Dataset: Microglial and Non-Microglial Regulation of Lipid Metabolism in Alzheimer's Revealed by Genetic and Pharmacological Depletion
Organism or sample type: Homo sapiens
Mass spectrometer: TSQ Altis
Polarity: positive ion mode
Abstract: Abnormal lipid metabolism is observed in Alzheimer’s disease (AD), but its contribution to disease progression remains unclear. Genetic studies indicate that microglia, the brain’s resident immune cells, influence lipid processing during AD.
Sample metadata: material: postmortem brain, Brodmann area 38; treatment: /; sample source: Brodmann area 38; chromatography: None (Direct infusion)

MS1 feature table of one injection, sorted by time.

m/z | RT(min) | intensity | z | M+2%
916.2 | 5.29 | 2.4e5 | 1 | -
664.7 | 5.30 | 5.9e5 | - | -
913.3 | 5.30 | 2.7e5 | - | -
898.5 | 5.30 | 2.6e5 | - | -
618.6 | 5.30 | 2.6e5 | - | -
877.7 | 5.32 | 3.6e5 | - | -
612.7 | 5.32 | 3.6e5 | - | -
611.2 | 5.32 | 3.2e5 | - | -
714.3 | 5.33 | 3.9e5 | 1 | -
961.3 | 5.33 | 2.8e5 | - | -
828.8 | 5.33 | 2.5e5 | - | -
729.6 | 5.33 | 2.4e5 | - | -
674.2 | 5.34 | 8.6e5 | 1 | -
730.7 | 5.34 | 4.6e5 | - | -
697.3 | 5.34 | 3.7e5 | - | -
777.4 | 5.34 | 3.6e5 | - | -
684.5 | 5.34 | 3.5e5 | - | -
707.2 | 5.34 | 2.6e5 | - | -
613.5 | 5.36 | 4.0e5 | - | -
747.5 | 5.36 | 3.6e5 | - | -
874.8 | 5.36 | 3.2e5 | - | -
635.3 | 5.36 | 3.2e5 | - | -
979.6 | 5.36 | 2.6e5 | - | -
874.2 | 5.36 | 2.6e5 | - | -
842.6 | 5.37 | 4.3e5 | - | -
916.7 | 5.37 | 3.5e5 | - | -
603.8 | 5.37 | 2.9e5 | - | -
614.2 | 5.37 | 2.9e5 | - | -
613.1 | 5.37 | 2.8e5 | - | -
669.5 | 5.38 | 1.4e6 | - | -
671.4 | 5.38 | 4.6e5 | - | -
736.8 | 5.38 | 4.3e5 | - | -
634.4 | 5.38 | 3.6e5 | - | -
668.6 | 5.38 | 3.5e5 | - | -
852.3 | 5.38 | 2.9e5 | - | -
623.1 | 5.38 | 2.9e5 | - | -
637.5 | 5.40 | 5.5e5 | - | -
730.3 | 5.40 | 4.3e5 | - | -
731.2 | 5.40 | 3.7e5 | - | -
998.0 | 5.40 | 3.5e5 | - | -
